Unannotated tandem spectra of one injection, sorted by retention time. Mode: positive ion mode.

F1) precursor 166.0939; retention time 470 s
{"peaks": [[83.0599,54],[124.0550,77],[124.0866,932],[125.0709,80],[125.9661,64],[139.0980,121],[151.0014,168],[166.0979,999]]}

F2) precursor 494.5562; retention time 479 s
{"peaks": [[87.0446,518],[89.0611,999],[239.1496,407],[275.9819,370],[311.3115,462],[317.2196,906],[337.3042,370],[451.3909,426],[452.2324,610],[491.2537,462]]}

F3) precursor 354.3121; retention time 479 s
{"peaks": [[113.0267,83],[117.0723,166],[131.0916,198],[147.0802,336],[177.1242,83],[313.2968,276],[329.3314,86],[331.2984,999],[332.3039,333],[350.3021,100]]}

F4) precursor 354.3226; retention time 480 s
{"peaks": [[75.0253,105],[95.0134,93],[117.0713,115],[147.0828,83],[313.2916,287],[315.2946,77],[331.3038,999],[332.3059,412],[333.3060,103],[349.3109,164]]}

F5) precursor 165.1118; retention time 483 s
{"peaks": [[84.0453,107],[110.1058,107],[124.0509,129],[124.0867,999],[148.0854,193]]}

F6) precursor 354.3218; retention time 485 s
{"peaks": [[95.0162,153],[131.0900,104],[147.0852,60],[313.2935,172],[331.3038,999],[332.3065,264],[333.3102,56],[349.3170,156],[350.3189,67],[354.3189,476]]}

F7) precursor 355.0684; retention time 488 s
{"peaks": [[75.0259,194],[93.0374,237],[117.0738,267],[148.0816,94],[295.2806,113],[313.2929,380],[331.3049,999],[332.3154,100],[349.3147,180],[351.3001,135]]}

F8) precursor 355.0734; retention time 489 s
{"peaks": [[77.0065,119],[79.0185,133],[95.0167,154],[141.1076,113],[147.0827,119],[313.2904,161],[331.3001,999],[332.3070,321],[338.3401,124],[349.3081,110]]}

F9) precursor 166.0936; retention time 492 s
{"peaks": [[80.0555,32],[84.0396,32],[124.0855,665],[125.0431,56],[125.0804,40],[125.9626,38],[148.0861,101],[150.0618,77],[166.0964,999]]}

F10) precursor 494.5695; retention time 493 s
{"peaks": [[98.9845,77],[185.1772,83],[252.9040,77],[283.1691,71],[359.3299,65],[452.1822,77],[459.4354,55],[475.3929,49],[494.5650,999]]}

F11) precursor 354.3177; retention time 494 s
{"peaks": [[79.0210,87],[114.1365,53],[117.0705,119],[147.0901,76],[165.0966,55],[313.2919,339],[331.3017,999],[332.3048,230],[349.3152,134],[354.3189,497]]}

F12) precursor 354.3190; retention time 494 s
{"peaks": [[79.0210,73],[95.0125,114],[131.0864,68],[313.2946,232],[314.2948,98],[331.3021,999],[332.3072,188],[349.3142,152],[350.3112,75],[354.3164,745]]}

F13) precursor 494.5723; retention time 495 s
{"peaks": [[85.0955,737],[117.0913,999],[145.0981,761],[149.1402,642],[283.1677,714],[457.3339,595],[492.3230,523]]}

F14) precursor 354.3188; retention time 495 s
{"peaks": [[77.0056,173],[131.0882,97],[147.0858,99],[313.2890,252],[314.2899,93],[315.3004,97],[331.3031,999],[332.3068,167],[349.3162,161],[354.3173,527]]}

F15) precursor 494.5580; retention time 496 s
{"peaks": [[127.1525,70],[133.1012,55],[179.1815,63],[184.0684,48],[361.0167,50],[375.2541,108],[404.7402,68],[494.5631,999]]}

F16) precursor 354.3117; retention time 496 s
{"peaks": [[77.0049,137],[113.0263,86],[125.1304,121],[149.1036,88],[313.2911,372],[314.2953,162],[331.3028,999],[332.2985,109],[333.2990,121],[349.3099,177]]}

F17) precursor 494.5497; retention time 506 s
{"peaks": [[81.0331,627],[95.0853,509],[98.9824,450],[171.0170,999],[209.1684,450],[270.3228,822],[271.1495,666],[310.3485,783],[451.3670,724],[492.5502,470]]}

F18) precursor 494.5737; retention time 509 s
{"peaks": [[98.9858,516],[111.1168,566],[118.0939,616],[132.0791,366],[133.0842,399],[143.0358,533],[270.2955,349],[423.1685,533],[445.3955,616],[473.9176,999]]}

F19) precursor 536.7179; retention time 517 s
{"peaks": [[117.0903,999],[146.1130,185],[175.1327,321],[233.1752,218],[281.2968,152],[282.2820,661],[285.0105,189],[355.0726,149],[389.2573,142],[506.3481,142]]}

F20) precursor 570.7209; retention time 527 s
{"peaks": [[81.0333,172],[87.0458,210],[175.1282,216],[215.1436,180],[350.2455,106],[384.7349,109],[507.1537,134],[567.3497,134],[568.5644,128],[570.7173,999]]}

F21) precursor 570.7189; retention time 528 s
{"peaks": [[107.9703,94],[117.0897,239],[166.1303,110],[215.1390,99],[275.1712,96],[406.3814,118],[567.5146,99],[568.4492,110],[568.6009,124],[570.7227,999]]}

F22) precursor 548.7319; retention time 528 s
{"peaks": [[117.0908,999],[118.0953,90],[137.1074,99],[175.1320,517],[201.1727,93],[233.1799,99],[291.2185,113],[384.7458,116],[387.7516,90],[444.2775,121]]}

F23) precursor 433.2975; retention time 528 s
{"peaks": [[98.9832,503],[182.9991,188],[195.0095,171],[197.0138,222],[213.0061,287],[214.9857,284],[228.9974,185],[231.0260,161],[281.1013,147],[433.2991,999]]}

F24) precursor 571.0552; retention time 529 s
{"peaks": [[87.0430,477],[115.0763,196],[117.0924,258],[133.0883,314],[211.0541,253],[282.2917,224],[284.2983,275],[308.2976,213],[490.0062,219],[571.0561,999]]}

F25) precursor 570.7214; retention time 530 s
{"peaks": [[81.0268,60],[157.1041,68],[175.1260,143],[184.8853,60],[281.0334,64],[284.2596,66],[417.2596,64],[516.3530,79],[567.5722,126],[570.7182,999]]}

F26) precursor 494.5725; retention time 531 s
{"peaks": [[133.0897,33],[153.0544,48],[156.1860,37],[285.1347,36],[285.2535,34],[299.0042,31],[307.1219,39],[454.8793,30],[492.5423,46],[494.5678,999]]}

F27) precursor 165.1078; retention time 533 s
{"peaks": [[83.0576,92],[119.0533,76],[123.0934,60],[124.0867,999],[125.0733,124],[125.0891,76],[137.0979,57],[146.0758,80],[148.0882,108]]}

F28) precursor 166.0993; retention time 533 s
{"peaks": [[84.0426,28],[85.0512,30],[124.0869,514],[125.0728,43],[125.0911,66],[148.0874,39],[150.0642,32],[166.0973,999]]}

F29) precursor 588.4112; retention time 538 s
{"peaks": [[168.0362,323],[175.1316,999],[186.1262,607],[233.1753,607],[252.1660,392],[363.0534,441],[532.2498,500],[545.3729,323],[550.3001,333],[585.4857,529]]}

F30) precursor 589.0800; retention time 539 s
{"peaks": [[115.0761,507],[117.0908,666],[215.1444,507],[244.1709,523],[247.8284,999],[267.1696,587],[429.2900,507],[558.0258,650],[586.0645,904],[587.5380,888]]}

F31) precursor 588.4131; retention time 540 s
{"peaks": [[81.0319,539],[87.0448,290],[117.0942,999],[175.1351,659],[208.9778,262],[233.1716,786],[273.1859,397],[285.2148,276],[531.3940,269],[586.0494,432]]}

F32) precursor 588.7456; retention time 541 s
{"peaks": [[87.0436,591],[117.0912,999],[176.1382,676],[187.1327,732],[225.8065,549],[313.2013,760],[358.1634,507],[510.2085,619],[585.4085,872],[586.0593,844]]}

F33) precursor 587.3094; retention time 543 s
{"peaks": [[99.0797,828],[117.0876,812],[215.1453,999],[233.1746,984],[271.3411,796],[475.1918,656],[531.2371,999],[558.0168,609],[583.8958,703],[585.1685,718]]}

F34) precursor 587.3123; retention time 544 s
{"peaks": [[97.1009,423],[117.0896,999],[233.1082,646],[244.1693,435],[248.1755,493],[273.1818,646],[344.9149,517],[475.1918,658],[531.2450,681],[558.0025,517]]}

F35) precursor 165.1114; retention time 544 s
{"peaks": [[84.0380,77],[123.0787,176],[124.0880,999],[125.0631,86],[125.0878,68],[148.0904,253],[165.1112,518]]}

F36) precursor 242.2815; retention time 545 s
{"peaks": [[85.1015,120],[99.1192,21],[119.0878,21],[123.0816,22],[127.1493,15],[139.0725,16],[197.1531,20],[242.2848,999]]}

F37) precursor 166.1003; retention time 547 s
{"peaks": [[120.0854,51],[124.0876,850],[125.0733,60],[125.0877,99],[142.9621,43],[166.0984,999]]}

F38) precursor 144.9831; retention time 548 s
{"peaks": [[87.0190,60],[104.0457,198],[121.9654,999],[123.9596,75],[131.9602,67],[144.9809,515]]}

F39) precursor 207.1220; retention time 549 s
{"peaks": [[81.0619,99],[83.0622,59],[124.0799,76],[148.0884,105],[150.0671,135],[150.1023,82],[165.1137,604],[166.0988,84],[167.1005,92],[207.1245,999]]}

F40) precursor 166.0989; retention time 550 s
{"peaks": [[84.0460,124],[109.1038,31],[110.0547,31],[124.0871,654],[125.0688,83],[125.0917,64],[127.0560,42],[150.1038,26],[164.0936,26],[166.0983,999]]}

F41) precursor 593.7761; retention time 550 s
{"peaks": [[117.0925,999],[175.1328,620],[186.1217,255],[187.1286,235],[215.1447,205],[233.1702,228],[244.1691,248],[273.1813,235],[310.3091,332],[590.3974,174]]}

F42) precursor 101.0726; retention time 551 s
{"peaks": [[100.0768,126],[100.1103,104],[101.0007,48],[101.0707,999]]}

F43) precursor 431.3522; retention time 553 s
{"peaks": [[98.9833,88],[137.0629,131],[167.0706,389],[181.1201,88],[217.1096,88],[278.1810,91],[309.2362,100],[346.7989,97],[429.2810,234],[431.3557,999]]}

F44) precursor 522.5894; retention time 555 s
{"peaks": [[82.9432,299],[109.0774,319],[189.0832,340],[190.9039,948],[191.8990,360],[202.1196,340],[208.9112,999],[478.1716,412],[493.9459,412],[520.5738,474]]}

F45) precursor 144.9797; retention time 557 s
{"peaks": [[104.0458,144],[121.9663,999],[131.9606,74],[144.9824,416]]}

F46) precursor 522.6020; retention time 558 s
{"peaks": [[83.0850,31],[110.0469,35],[133.0912,30],[188.9286,31],[190.9021,177],[191.9047,54],[204.1736,30],[302.2076,44],[417.3690,39],[522.5955,999]]}

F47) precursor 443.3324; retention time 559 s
{"peaks": [[134.0910,68],[165.1325,76],[184.8862,99],[209.1221,91],[275.1924,76],[399.2361,104],[441.0919,97],[441.2781,115],[441.3427,78],[443.3300,999]]}

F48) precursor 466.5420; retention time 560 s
{"peaks": [[107.9678,704],[149.0235,658],[168.0357,999],[177.1708,840],[199.0261,772],[243.2907,772],[270.0122,908],[297.0733,795],[299.0454,658],[385.2961,863]]}

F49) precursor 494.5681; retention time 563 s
{"peaks": [[81.0676,15],[87.0253,18],[104.0110,19],[119.0923,22],[137.0755,21],[204.1360,25],[293.1812,15],[454.7106,15],[492.0988,26],[494.5688,999]]}

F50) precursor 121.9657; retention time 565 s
{"peaks": [[121.9650,999],[122.0717,58],[122.0970,150]]}

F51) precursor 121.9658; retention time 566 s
{"peaks": [[83.0572,103],[121.9659,999]]}

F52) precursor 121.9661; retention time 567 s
{"peaks": [[121.0737,55],[121.9648,999],[122.0716,287]]}

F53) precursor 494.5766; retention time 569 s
{"peaks": [[90.9762,616],[98.9844,723],[155.0076,765],[155.1397,616],[158.9650,999],[242.2815,893],[269.8051,637],[302.8060,744],[375.2234,680],[437.1991,893]]}

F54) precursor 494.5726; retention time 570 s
{"peaks": [[137.1496,13],[158.9638,25],[239.9877,13],[271.3292,14],[384.9787,13],[435.2758,16],[437.1902,14],[451.0156,15],[492.7348,13],[494.5675,999]]}

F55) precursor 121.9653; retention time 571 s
{"peaks": [[121.0760,46],[121.9651,999],[122.0736,174],[122.0961,65]]}

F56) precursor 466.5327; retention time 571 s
{"peaks": [[75.0158,50],[80.9408,30],[147.0145,28],[242.2864,33],[256.8972,30],[279.1813,40],[285.0746,30],[301.3286,36],[422.9637,30],[466.5361,999]]}

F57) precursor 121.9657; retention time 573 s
{"peaks": [[79.0545,59],[121.9652,999]]}

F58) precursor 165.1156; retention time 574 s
{"peaks": [[83.0626,165],[89.9350,61],[124.0433,94],[124.0868,999],[124.1144,80],[125.0879,67],[136.0830,53],[148.0872,92],[149.0960,102],[165.1143,652]]}

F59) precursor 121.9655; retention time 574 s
{"peaks": [[86.5736,80],[91.0523,43],[121.9668,999]]}

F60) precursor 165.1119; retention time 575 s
{"peaks": [[122.0436,56],[124.0872,999],[148.0885,106],[165.1106,340]]}

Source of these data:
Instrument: maXis
Study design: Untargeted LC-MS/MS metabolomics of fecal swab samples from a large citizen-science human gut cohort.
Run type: blank
Study: AmericanGut3K dataset
Accession: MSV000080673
